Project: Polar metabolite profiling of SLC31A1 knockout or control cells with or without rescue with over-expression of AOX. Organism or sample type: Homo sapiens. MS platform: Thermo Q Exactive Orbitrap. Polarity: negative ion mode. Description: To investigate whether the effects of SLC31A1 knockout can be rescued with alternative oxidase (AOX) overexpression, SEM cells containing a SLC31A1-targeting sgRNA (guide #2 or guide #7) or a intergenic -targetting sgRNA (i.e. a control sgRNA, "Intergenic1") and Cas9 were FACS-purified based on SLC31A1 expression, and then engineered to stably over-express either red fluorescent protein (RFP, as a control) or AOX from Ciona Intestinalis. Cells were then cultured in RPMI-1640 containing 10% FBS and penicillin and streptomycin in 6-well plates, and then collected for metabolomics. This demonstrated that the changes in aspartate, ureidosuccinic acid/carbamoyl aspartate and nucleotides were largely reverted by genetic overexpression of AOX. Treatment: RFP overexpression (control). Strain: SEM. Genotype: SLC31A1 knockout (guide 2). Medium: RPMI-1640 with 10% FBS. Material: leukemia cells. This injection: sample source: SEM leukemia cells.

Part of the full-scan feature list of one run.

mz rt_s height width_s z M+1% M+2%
122.991 254 5.3e7 9 - - -
226.009 254 4.8e6 56 - - -
87.997 254 3.8e6 6 - - -
123.986 254 3.4e6 88 - - -
257.865 254 2.0e6 10 - - -
394.758 256 3.5e6 15 - - -
169.996 256 1.8e6 9 - - -
150.002 256 1.7e6 24 - - -
395.051 257 2.1e6 9 - - -
307.015 257 2.0e6 62 - - -
257.963 257 7.0e6 12 - - -
178.987 257 2.0e6 29 - - -
189.979 257 1.7e6 18 - - -
258.026 258 1.8e6 18 - - -
212.984 259 5.5e6 82 - - -
256.974 259 5.5e6 82 - - -
87.997 259 3.4e6 7 - - -
232.994 259 3.0e6 9 - - -
196.979 260 2.0e7 103 - - -
153.993 260 1.0e7 10 - - -
352.981 260 2.5e6 51 - - -
198.014 260 1.6e6 12 - - -
228.979 262 8.0e6 91 - - -
94.996 262 4.4e6 18 - - -
205.974 262 3.0e6 28 - - -
215.988 262 3.0e6 21 - - -
262.984 262 2.6e6 6 - - -
140.990 262 2.5e6 16 - - -
141.985 262 1.9e6 6 - - -
306.957 263 2.5e6 59 - - -
260.981 263 3.0e7 102 - - -
172.023 263 9.1e6 97 - - -
162.002 263 5.4e6 62 - - -
198.002 263 3.8e6 21 - - -
257.959 264 9.7e6 56 - - -
154.985 265 1.0e7 113 - - -
106.996 265 6.7e6 4 - - -
259.970 265 3.2e6 25 - - -
184.023 265 2.3e6 57 - - -
257.954 266 1.1e7 45 - - -
395.036 266 3.5e6 12 - - -
258.019 266 3.4e6 9 - - -
308.991 266 7.1e6 91 - - -
111.994 266 2.7e6 94 - - -
795.941 266 2.3e6 9 - - -
126.968 266 2.1e6 21 - - -
155.000 268 2.5e7 102 - - -
351.979 268 2.1e7 97 - - -
277.975 268 5.5e6 58 - - -
278.983 268 3.0e6 46 - - -
153.989 268 2.8e6 41 - - -
147.015 268 1.6e6 10 - - -
151.981 269 6.7e6 35 - - -
106.996 269 6.1e6 7 - - -
204.979 269 5.6e6 99 - - -
189.992 269 2.5e6 28 - - -
258.026 269 1.9e6 6 - - -
234.985 269 1.9e6 6 - - -
206.990 269 1.6e6 7 - - -
257.868 270 3.6e6 8 - - -
394.751 270 2.8e6 5 - - -
258.010 272 9.4e6 40 - - -
394.756 272 3.8e6 3 - - -
124.987 272 3.5e6 57 - - -
112.987 272 2.8e6 7 - - -
189.979 272 2.0e6 15 - - -
395.036 273 3.8e6 9 - - -
258.018 273 3.0e6 10 - - -
197.481 274 2.6e6 9 - - -
140.982 275 1.6e7 43 - - -
135.986 275 6.8e6 110 - - -
352.981 275 2.7e6 47 - - -
257.938 275 2.5e6 9 - - -
205.974 275 2.1e6 10 - - -
394.882 276 2.2e6 9 - - -
110.991 276 3.3e7 47 - - -
301.012 276 7.7e6 85 - - -
244.974 276 7.2e6 88 - - -
305.971 276 5.0e6 70 - - -
201.002 276 3.4e6 12 - - -
214.995 276 3.2e6 59 - - -
229.016 276 2.1e6 4 - - -
168.046 276 2.0e6 16 - - -
188.984 276 1.7e6 13 - - -
135.057 276 1.6e6 9 - - -
139.989 278 2.7e7 104 - - -
185.969 278 4.8e6 104 - - -
394.752 278 3.4e6 3 - - -
212.018 278 2.9e6 21 - - -
353.976 278 1.8e6 13 - - -
273.977 279 5.5e7 104 - - -
231.983 279 2.8e7 104 - - -
260.988 279 2.4e7 106 - - -
257.996 279 1.9e7 100 - - -
203.995 279 7.7e6 99 - - -
175.010 279 6.5e6 87 - - -
134.007 279 3.6e6 78 - - -
200.013 279 2.9e6 65 - - -
258.099 279 2.7e6 4 - - -
154.003 279 2.7e6 7 - - -
